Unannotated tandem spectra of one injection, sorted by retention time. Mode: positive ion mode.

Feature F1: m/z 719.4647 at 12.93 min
mz:719.4656 ab:878;
mz:717.4434 ab:243;
mz:716.4325 ab:257;
mz:619.4701 ab:227;
mz:597.4886 ab:201;
mz:595.4709 ab:240;
mz:594.4603 ab:330;
mz:593.4545 ab:673;
mz:571.4729 ab:356;
mz:148.9956 ab:999

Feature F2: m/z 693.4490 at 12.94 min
mz:693.4461 ab:839;
mz:691.4301 ab:210;
mz:690.4186 ab:147;
mz:595.4720 ab:227;
mz:573.4907 ab:321;
mz:571.4677 ab:306;
mz:568.4451 ab:233;
mz:567.4371 ab:493;
mz:545.4527 ab:347;
mz:148.9950 ab:999

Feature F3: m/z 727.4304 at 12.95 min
mz:727.4299 ab:999;
mz:725.5004 ab:91;
mz:724.8221 ab:56;
mz:605.4520 ab:148;
mz:487.2195 ab:89;
mz:465.2388 ab:86;
mz:323.1945 ab:84;
mz:285.1784 ab:118;
mz:170.9764 ab:85;
mz:148.9957 ab:268

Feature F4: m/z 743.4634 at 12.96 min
mz:743.4632 ab:371;
mz:741.4458 ab:999;
mz:618.4579 ab:137;
mz:617.4553 ab:341;
mz:596.4758 ab:57;
mz:595.4733 ab:114;
mz:465.2377 ab:118;
mz:463.2210 ab:64;
mz:323.1950 ab:84;
mz:148.9957 ab:377

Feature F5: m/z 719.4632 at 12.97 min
mz:719.4633 ab:800;
mz:717.4418 ab:97;
mz:716.4362 ab:121;
mz:595.4677 ab:141;
mz:594.4589 ab:336;
mz:593.4558 ab:689;
mz:572.4768 ab:154;
mz:571.4703 ab:341;
mz:441.2389 ab:106;
mz:148.9957 ab:999

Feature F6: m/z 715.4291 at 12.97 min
mz:715.4305 ab:799;
mz:713.4113 ab:97;
mz:597.4883 ab:98;
mz:594.4599 ab:169;
mz:593.4555 ab:798;
mz:573.4904 ab:124;
mz:571.4736 ab:432;
mz:465.2379 ab:89;
mz:441.2346 ab:115;
mz:148.9956 ab:999

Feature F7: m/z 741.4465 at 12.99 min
mz:741.4462 ab:999;
mz:739.4318 ab:68;
mz:618.4579 ab:69;
mz:617.4548 ab:186;
mz:595.4732 ab:87;
mz:487.2195 ab:64;
mz:465.2358 ab:101;
mz:463.2215 ab:67;
mz:323.1949 ab:85;
mz:148.9956 ab:222

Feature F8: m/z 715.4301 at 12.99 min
mz:715.4283 ab:673;
mz:713.4139 ab:85;
mz:619.4687 ab:95;
mz:594.4553 ab:132;
mz:593.4548 ab:869;
mz:573.4868 ab:109;
mz:572.4727 ab:91;
mz:571.4738 ab:535;
mz:441.2372 ab:92;
mz:148.9956 ab:999

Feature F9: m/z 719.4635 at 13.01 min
mz:719.4641 ab:717;
mz:716.4335 ab:85;
mz:595.4622 ab:67;
mz:594.4584 ab:252;
mz:593.4544 ab:628;
mz:572.4773 ab:127;
mz:571.4725 ab:331;
mz:465.2366 ab:70;
mz:441.2369 ab:98;
mz:148.9958 ab:999

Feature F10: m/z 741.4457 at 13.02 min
mz:741.4458 ab:999;
mz:739.4300 ab:48;
mz:617.4527 ab:108;
mz:595.4726 ab:44;
mz:487.2199 ab:51;
mz:465.2386 ab:65;
mz:463.2176 ab:72;
mz:323.1940 ab:81;
mz:299.1945 ab:57;
mz:148.9956 ab:126

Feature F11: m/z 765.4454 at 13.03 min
mz:765.4462 ab:999;
mz:763.8460 ab:49;
mz:763.5049 ab:92;
mz:621.4866 ab:45;
mz:487.2190 ab:140;
mz:466.2413 ab:31;
mz:465.2353 ab:110;
mz:323.1966 ab:175;
mz:170.9768 ab:54;
mz:164.0079 ab:44

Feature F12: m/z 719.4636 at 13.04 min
mz:719.4637 ab:673;
mz:716.4322 ab:58;
mz:595.4639 ab:53;
mz:594.4585 ab:289;
mz:593.4551 ab:639;
mz:572.4748 ab:133;
mz:571.4734 ab:294;
mz:465.2384 ab:57;
mz:441.2368 ab:76;
mz:148.9954 ab:999

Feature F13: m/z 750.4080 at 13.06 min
mz:713.3920 ab:33;
mz:712.3820 ab:171;
mz:711.3818 ab:496;
mz:710.3858 ab:461;
mz:709.3816 ab:999

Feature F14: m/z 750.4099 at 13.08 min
mz:750.4056 ab:22;
mz:713.3858 ab:25;
mz:712.3846 ab:159;
mz:711.3817 ab:475;
mz:710.3867 ab:448;
mz:709.3815 ab:999

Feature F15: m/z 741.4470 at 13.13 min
mz:741.4466 ab:999;
mz:619.4706 ab:117;
mz:600.5068 ab:158;
mz:599.5046 ab:378;
mz:597.4895 ab:61;
mz:487.2196 ab:62;
mz:465.2384 ab:64;
mz:463.2196 ab:65;
mz:323.1927 ab:84;
mz:148.9949 ab:150

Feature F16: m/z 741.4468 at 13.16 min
mz:741.4465 ab:999;
mz:619.4686 ab:212;
mz:600.5084 ab:263;
mz:599.5024 ab:596;
mz:598.4912 ab:75;
mz:597.4899 ab:190;
mz:463.2172 ab:74;
mz:323.1934 ab:76;
mz:299.1945 ab:68;
mz:148.9951 ab:228

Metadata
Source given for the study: food metagenome
MS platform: maXis
Study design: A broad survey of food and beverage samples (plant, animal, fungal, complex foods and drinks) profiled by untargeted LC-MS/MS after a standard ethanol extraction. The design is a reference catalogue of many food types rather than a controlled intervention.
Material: Cantaloupe_muskmelon_raw
Extract: ethanol-water (19:1)
Setting: solid material, frozen
Method: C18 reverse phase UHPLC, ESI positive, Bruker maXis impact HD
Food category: food_source_plant
Title: GFOP - Food - Beverage - Data set 1
Tags: GFOP, Food, Beverage, FoodOmics, untargeted metabolomics
